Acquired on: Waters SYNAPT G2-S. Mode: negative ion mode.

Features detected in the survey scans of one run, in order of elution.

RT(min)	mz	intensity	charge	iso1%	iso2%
0.97	203.973	4.8e2	-	-	-
0.97	424.971	3.8e2	-	-	-
0.97	150.970	3.1e2	-	-	-
0.99	325.016	2.7e3	-	-	-
0.99	287.039	2.6e3	-	-	-
0.99	322.892	1.3e3	-	-	-
0.99	219.991	8.3e2	-	-	-
0.99	338.048	7.5e2	-	-	-
0.99	350.107	6.6e2	-	-	-
0.99	194.991	5.8e2	-	-	-
0.99	558.984	4.4e2	-	-	-
0.99	140.036	3.5e2	-	-	-
0.99	400.939	3.1e2	-	-	-
1.00	216.098	3.5e3	-	-	-
1.00	245.012	2.9e3	-	-	-
1.00	477.120	2.4e3	-	-	-
1.00	306.918	2.0e3	1	19	-
1.00	250.038	1.7e3	-	-	-
1.00	160.061	1.5e3	-	-	-
1.00	232.986	1.3e3	-	-	-
1.00	222.043	9.3e2	-	-	-
1.00	116.035	7.6e2	-	-	-
1.00	368.056	7.5e2	-	-	-
1.00	284.937	6.6e2	-	-	-
1.00	151.002	3.1e2	-	-	-
1.00	292.957	3.1e2	-	-	-
1.00	336.037	2.8e2	-	-	-
1.02	144.066	2.9e3	-	-	-
1.02	243.062	2.6e3	-	-	-
1.02	187.072	2.1e3	-	-	-
1.02	403.096	1.8e3	-	-	-
1.02	344.037	1.7e3	-	-	-
1.02	141.019	1.5e3	-	-	-
1.02	102.056	1.4e3	-	-	-
1.02	321.079	1.3e3	-	-	-
1.02	181.012	1.1e3	-	-	-
1.02	168.981	9.9e2	-	-	-
1.02	295.058	6.7e2	-	-	-
1.02	218.066	5.5e2	-	-	-
1.02	234.007	4.7e2	-	-	-
1.02	100.077	4.6e2	-	-	-
1.02	146.046	4.5e2	-	-	-
1.02	126.056	4.0e2	-	-	-
1.02	370.991	3.2e2	-	-	-
1.02	167.021	2.4e2	-	-	-
1.04	233.012	3.6e3	-	-	-
1.04	151.040	1.7e3	-	-	-
1.04	622.169	1.7e3	-	-	-
1.04	615.220	1.2e3	-	-	-
1.04	417.032	1.2e3	-	-	-
1.04	169.050	8.9e2	-	-	-
1.04	456.087	8.8e2	-	-	-
1.04	283.140	6.2e2	-	-	-
1.04	335.061	4.8e2	-	-	-
1.04	497.098	4.2e2	-	-	-
1.04	445.002	3.7e2	-	-	-
1.04	440.089	3.5e2	-	-	-
1.04	141.965	3.5e2	-	-	-
1.04	383.116	3.2e2	-	-	-
1.04	460.073	2.8e2	-	-	-
1.04	123.008	2.7e2	-	-	-
1.04	557.216	2.2e2	-	-	-
1.05	418.107	3.3e3	-	-	-
1.05	135.030	2.4e3	-	-	-
1.05	236.970	2.0e3	-	-	-
1.05	399.935	9.9e2	-	-	-
1.05	406.958	9.8e2	-	-	-
1.05	297.001	6.7e2	-	-	-
1.05	314.017	3.5e2	-	-	-
1.05	347.000	2.6e2	-	-	-
1.05	332.108	2.3e2	-	-	-
1.07	324.074	1.2e3	-	-	-
1.07	190.965	8.9e2	-	-	-
1.07	390.986	6.6e2	-	-	-
1.07	323.017	6.3e2	-	-	-
1.07	133.050	3.3e2	-	-	-
1.09	160.061	3.4e3	-	-	-
1.09	189.040	2.8e3	-	-	-
1.09	201.087	2.4e3	-	-	-
1.09	307.024	1.8e3	-	-	-
1.09	180.066	1.7e3	-	-	-
1.09	364.124	1.4e3	-	-	-
1.09	279.071	1.3e3	-	-	-
1.09	231.098	1.3e3	-	-	-
1.09	551.155	8.3e2	-	-	-
1.09	218.012	5.9e2	-	-	-
1.09	292.048	5.6e2	-	-	-
1.09	218.049	5.4e2	-	-	-
1.09	322.053	3.1e2	-	-	-
1.09	240.017	3.1e2	-	-	-
1.11	524.108	3.1e3	-	-	-
1.11	296.116	2.6e3	-	-	-
1.11	297.978	2.2e3	-	-	-
1.11	187.025	2.2e3	-	-	-
1.11	234.992	1.4e3	-	-	-
1.11	131.035	1.2e3	-	-	-
1.11	303.083	1.0e3	-	-	-
1.11	215.002	7.9e2	-	-	-
1.11	715.238	7.5e2	-	-	-
1.11	203.997	6.7e2	-	-	-
